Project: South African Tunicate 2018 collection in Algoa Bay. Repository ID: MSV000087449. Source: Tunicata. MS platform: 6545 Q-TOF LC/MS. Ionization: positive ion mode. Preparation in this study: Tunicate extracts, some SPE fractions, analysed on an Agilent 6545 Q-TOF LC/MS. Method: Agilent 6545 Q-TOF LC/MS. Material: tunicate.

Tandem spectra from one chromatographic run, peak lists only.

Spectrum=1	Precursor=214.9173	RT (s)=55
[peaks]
69.072(6)|71.084(38)|77.004(10)|84.938(18)|84.960(70)|
109.027(14)|129.062(15)|140.897(22)|140.917(100)|142.908(13)|
148.085(48)|156.954(23)|157.954(15)|171.113(10)

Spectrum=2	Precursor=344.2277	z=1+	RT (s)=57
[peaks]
57.053(100)|69.033(53)|71.072(6)|98.960(71)|121.100(63)|
137.060(50)|151.004(26)|174.197(2)|211.108(14)|226.892(86)|
269.090(41)

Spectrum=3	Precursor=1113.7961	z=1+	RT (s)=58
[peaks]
856.507(5)|1032.379(31)|1032.478(1)|1071.536(13)|1075.621(3)|
1113.800(100)

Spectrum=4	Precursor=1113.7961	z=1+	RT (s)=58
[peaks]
913.513(1)|992.863(2)|1016.500(5)|1049.849(5)|1113.794(100)

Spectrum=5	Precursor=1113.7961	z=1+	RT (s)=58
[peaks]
164.928(16)|319.043(7)|663.417(22)|869.541(5)|897.597(19)|
1113.801(100)

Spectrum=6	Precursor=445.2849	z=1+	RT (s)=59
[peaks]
57.034(21)|89.060(49)|103.037(49)|133.085(83)|177.114(27)|
184.071(100)|316.220(8)|329.131(23)|353.857(18)|356.060(37)|
362.155(23)|371.791(32)|373.847(15)|374.019(32)|383.302(7)|
390.228(28)|393.084(63)|411.792(26)|413.187(26)|425.812(49)|
429.777(26)

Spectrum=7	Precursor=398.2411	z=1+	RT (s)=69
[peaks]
73.065(16)|111.057(7)|119.088(31)|125.002(4)|129.065(15)|
184.072(10)|230.070(10)|251.846(10)|257.189(26)|262.867(6)|
288.853(24)|306.836(12)|398.239(100)

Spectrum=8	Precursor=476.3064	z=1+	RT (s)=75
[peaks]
82.038(10)|89.060(100)|93.072(5)|105.071(12)|133.065(21)|
133.084(28)|166.062(5)|180.087(6)|184.072(80)|185.074(19)|
186.100(6)|324.851(10)|387.193(11)|395.816(13)

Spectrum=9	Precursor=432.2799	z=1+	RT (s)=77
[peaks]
70.065(77)|86.095(59)|89.061(66)|90.062(5)|100.991(15)|
107.088(55)|184.073(100)|255.860(59)|285.787(39)|344.831(21)|
391.121(72)

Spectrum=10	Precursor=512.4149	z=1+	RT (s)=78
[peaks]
83.084(48)|89.060(97)|97.026(56)|97.098(43)|111.116(40)|
124.078(19)|133.085(83)|169.194(54)|177.110(3)|184.072(81)|
185.079(27)|222.139(9)|293.171(10)|293.790(14)|301.094(29)|
309.267(9)|316.199(39)|341.098(55)|366.181(33)|396.216(22)|
435.129(8)|441.759(38)|448.158(32)|451.247(79)|451.376(33)|
453.757(100)|453.869(3)|468.347(15)|474.124(27)|478.181(72)|
495.385(15)|496.135(15)|497.401(55)

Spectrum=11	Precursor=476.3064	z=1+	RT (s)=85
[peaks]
58.037(19)|89.059(100)|111.053(23)|130.085(19)|133.087(28)|
145.076(4)|177.113(13)|184.071(50)|215.144(16)|221.135(20)|
222.157(10)|352.290(6)|385.800(2)|417.239(16)|430.236(7)|
440.780(2)|458.828(3)|459.277(9)

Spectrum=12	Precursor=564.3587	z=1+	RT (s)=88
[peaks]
89.058(80)|91.065(23)|133.086(100)|162.059(54)|177.110(48)|
184.073(66)|186.078(23)|228.077(39)|293.242(28)|309.187(46)|
388.165(4)|496.305(5)|530.768(28)|547.337(34)|548.333(41)|
564.362(25)

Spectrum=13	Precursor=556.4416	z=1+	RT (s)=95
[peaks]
57.071(26)|89.058(50)|97.100(26)|99.045(41)|115.077(38)|
127.109(22)|133.087(100)|169.192(12)|177.115(56)|178.115(26)|
184.074(64)|257.252(8)|258.248(37)|263.161(13)|265.160(22)|
301.272(9)|350.196(20)|371.223(23)|372.223(8)|383.241(11)|
385.199(2)|386.052(4)|500.232(24)|511.814(11)|520.225(16)|
521.736(7)|539.409(6)

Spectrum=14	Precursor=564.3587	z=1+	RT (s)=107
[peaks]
73.028(2)|86.094(9)|89.059(5)|95.086(11)|102.054(10)|
114.062(7)|125.001(4)|131.072(3)|133.085(22)|179.129(8)|
184.073(100)|184.196(4)|199.036(11)|305.156(7)|357.081(6)|
361.272(5)|488.762(4)|507.247(8)|550.148(4)

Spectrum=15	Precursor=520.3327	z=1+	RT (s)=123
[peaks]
87.116(4)|89.057(32)|104.105(100)|133.085(89)|135.100(48)|
137.083(36)|177.113(12)|184.075(40)|184.785(7)|196.072(15)|
343.205(12)|430.852(18)|439.798(28)|460.289(4)|502.339(23)|
503.324(19)|504.318(8)

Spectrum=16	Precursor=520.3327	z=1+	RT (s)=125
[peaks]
57.057(46)|71.074(25)|86.096(100)|86.122(4)|104.105(55)|
125.000(17)|139.031(92)|151.111(54)|163.050(60)|184.073(42)|
212.003(31)|220.895(60)|230.854(16)|312.327(42)|312.814(41)|
418.795(13)

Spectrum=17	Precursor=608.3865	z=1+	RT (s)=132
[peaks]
89.059(100)|111.116(17)|133.085(54)|151.077(5)|177.107(16)|
184.074(31)|185.073(11)|197.055(15)|205.084(40)|221.137(13)|
223.151(11)|224.153(9)|473.752(11)|503.305(19)|509.224(12)|
535.164(4)|556.278(14)|592.361(26)

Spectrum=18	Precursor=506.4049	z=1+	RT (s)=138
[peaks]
73.031(6)|84.959(4)|102.091(12)|104.106(65)|105.111(6)|
132.104(9)|184.074(34)|262.120(3)|276.056(6)|386.078(3)|
506.403(100)

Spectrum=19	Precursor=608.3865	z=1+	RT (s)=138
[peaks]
71.085(18)|89.063(11)|161.113(12)|177.110(70)|183.968(3)|
184.074(100)|184.163(7)|185.079(10)|221.137(13)|245.072(15)|
257.245(9)|291.098(3)|397.331(3)|427.071(11)|486.293(5)|
502.697(4)|524.637(10)|542.753(7)|555.307(7)|563.262(13)|
568.790(7)|591.356(36)|592.368(19)|608.389(25)

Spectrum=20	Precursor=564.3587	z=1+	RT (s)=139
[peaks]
86.095(100)|89.059(16)|115.076(61)|125.000(53)|136.928(16)|
150.070(34)|169.082(39)|183.816(29)|184.073(83)|286.135(65)|
401.787(11)|519.265(14)|538.361(29)|548.380(8)

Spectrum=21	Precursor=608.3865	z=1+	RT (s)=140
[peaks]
86.096(42)|89.059(79)|133.085(56)|134.086(8)|175.091(16)|
177.111(7)|179.118(28)|184.073(100)|185.074(15)|223.152(36)|
243.151(15)|291.731(35)|309.187(14)|409.293(15)|431.849(20)|
441.271(10)|472.273(5)|474.217(15)|539.151(7)|591.363(3)|
608.394(9)

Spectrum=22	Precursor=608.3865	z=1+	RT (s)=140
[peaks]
57.069(10)|59.049(3)|71.074(36)|73.064(36)|80.053(18)|
86.095(18)|124.998(35)|166.061(16)|184.072(100)|185.072(15)|
207.107(8)|281.137(13)|406.994(13)

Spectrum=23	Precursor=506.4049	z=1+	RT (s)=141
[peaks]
71.084(11)|104.106(57)|184.070(19)|301.277(4)|365.821(2)|
387.255(2)|442.255(6)|460.873(5)|491.333(4)|495.185(5)|
506.404(100)

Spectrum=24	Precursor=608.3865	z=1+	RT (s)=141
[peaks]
90.066(10)|104.106(8)|133.082(22)|155.097(6)|177.113(5)|
184.073(100)|185.074(7)|217.108(10)|265.159(11)|265.194(4)|
270.277(7)|283.218(8)|329.155(6)|432.106(19)|525.316(13)|
566.024(4)|591.355(6)|592.355(27)|592.843(7)|608.395(31)

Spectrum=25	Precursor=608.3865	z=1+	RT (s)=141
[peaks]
72.079(11)|89.060(60)|99.042(4)|121.103(11)|133.084(16)|
147.063(15)|184.073(100)|199.027(4)|203.107(12)|228.038(6)|
267.133(6)|412.504(3)|427.180(16)

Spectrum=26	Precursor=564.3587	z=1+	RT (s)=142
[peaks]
89.059(79)|133.085(70)|134.088(26)|175.095(20)|184.071(100)|
185.073(17)|221.135(24)|228.182(21)|239.148(17)|280.099(8)|
281.056(41)|292.049(23)|480.353(8)|503.301(10)|515.295(5)|
520.213(18)|523.780(15)|537.160(14)|547.331(6)|548.283(9)|
564.367(13)

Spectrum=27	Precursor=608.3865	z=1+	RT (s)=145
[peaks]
73.064(22)|89.057(16)|133.087(24)|177.113(45)|184.074(100)|
186.073(2)|206.124(16)|221.145(4)|514.815(9)|549.162(4)|
590.743(14)|592.352(5)|593.568(7)|608.394(25)

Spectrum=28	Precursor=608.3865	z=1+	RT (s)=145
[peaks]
73.064(5)|86.097(26)|87.042(5)|89.058(18)|104.105(5)|
125.930(2)|133.087(23)|184.073(100)|262.908(10)|275.096(7)|
304.173(3)|313.185(14)|531.241(4)

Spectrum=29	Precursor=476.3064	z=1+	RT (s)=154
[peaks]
86.058(15)|86.096(9)|89.058(100)|111.079(10)|128.043(47)|
184.073(34)|257.146(4)

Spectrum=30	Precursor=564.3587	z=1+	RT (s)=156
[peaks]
73.027(41)|86.097(100)|87.099(7)|95.059(41)|98.984(44)|
125.000(82)|136.922(51)|154.054(37)|184.074(81)|308.204(13)|
354.199(34)

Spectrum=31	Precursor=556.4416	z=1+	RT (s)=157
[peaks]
57.071(14)|86.094(40)|89.060(100)|104.106(39)|117.069(16)|
143.046(18)|170.053(37)|184.070(32)|185.074(34)|309.817(34)

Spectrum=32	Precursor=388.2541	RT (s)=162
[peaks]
89.060(100)|133.084(51)|184.070(99)|207.040(3)|301.822(12)|
350.858(23)|352.859(20)|370.334(10)|371.238(11)

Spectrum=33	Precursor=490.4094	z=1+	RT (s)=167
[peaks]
72.045(3)|74.059(37)|98.061(33)|116.069(100)|132.104(32)|
161.130(17)|167.105(36)|177.112(51)|234.169(4)|235.119(15)|
338.304(12)|356.317(74)|356.372(2)|357.324(10)|360.792(21)|
370.328(19)|393.329(19)|400.938(8)|449.792(24)|465.807(24)|
490.409(40)

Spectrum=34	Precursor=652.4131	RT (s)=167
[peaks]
57.069(13)|87.043(21)|89.061(20)|143.071(11)|166.063(7)|
184.073(100)|246.101(7)|281.042(5)|371.226(21)|405.157(5)|
428.819(9)|499.197(3)|507.288(7)|519.443(3)|521.070(2)|
567.150(4)|634.017(6)

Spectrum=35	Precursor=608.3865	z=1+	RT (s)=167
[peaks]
97.066(13)|133.085(56)|184.075(100)|265.161(70)|354.223(13)|
384.246(23)|503.303(16)|551.045(11)|551.270(12)|591.356(20)|
593.373(16)

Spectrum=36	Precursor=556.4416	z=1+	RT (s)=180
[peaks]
57.069(36)|59.049(2)|85.099(27)|86.094(12)|89.061(100)|
101.058(30)|102.066(24)|104.106(42)|111.115(20)|124.998(35)|
133.085(79)|156.059(34)|177.112(17)|184.072(34)|209.103(15)|
246.030(8)|334.156(13)|371.834(7)|417.041(7)|430.685(18)|
437.886(2)|438.281(7)|448.747(18)

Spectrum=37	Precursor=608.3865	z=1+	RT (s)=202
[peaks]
133.084(42)|134.088(6)|184.073(100)|185.074(24)|199.096(19)|
219.120(13)|265.161(10)|406.240(12)|478.181(9)|482.365(4)|
528.774(8)|558.986(8)|591.352(17)|592.366(3)|608.388(17)

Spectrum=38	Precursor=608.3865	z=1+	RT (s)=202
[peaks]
60.080(14)|71.072(17)|85.102(13)|86.099(3)|104.106(13)|
125.000(100)|127.036(25)|132.100(27)|133.085(33)|155.079(22)|
178.969(16)|184.073(80)|207.117(4)|287.139(36)|290.796(8)|
393.062(2)|429.698(8)|486.712(13)

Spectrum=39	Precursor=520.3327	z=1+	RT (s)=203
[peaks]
65.039(24)|72.051(27)|86.097(13)|87.098(11)|89.058(45)|
104.106(60)|124.999(3)|125.035(28)|133.099(14)|152.056(6)|
167.026(15)|184.072(100)|185.069(7)|236.121(2)|367.798(6)|
382.136(2)|391.169(3)|445.123(4)

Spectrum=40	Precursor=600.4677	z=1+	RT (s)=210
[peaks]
117.091(41)|127.146(18)|133.085(100)|177.111(87)|184.070(55)|
213.214(31)|221.136(25)|257.247(30)|267.202(37)|353.218(38)|
389.331(20)|415.256(42)|415.999(40)|416.259(47)|419.278(32)|
419.303(32)|503.298(78)|541.291(36)|543.273(37)|583.432(34)|
600.471(21)
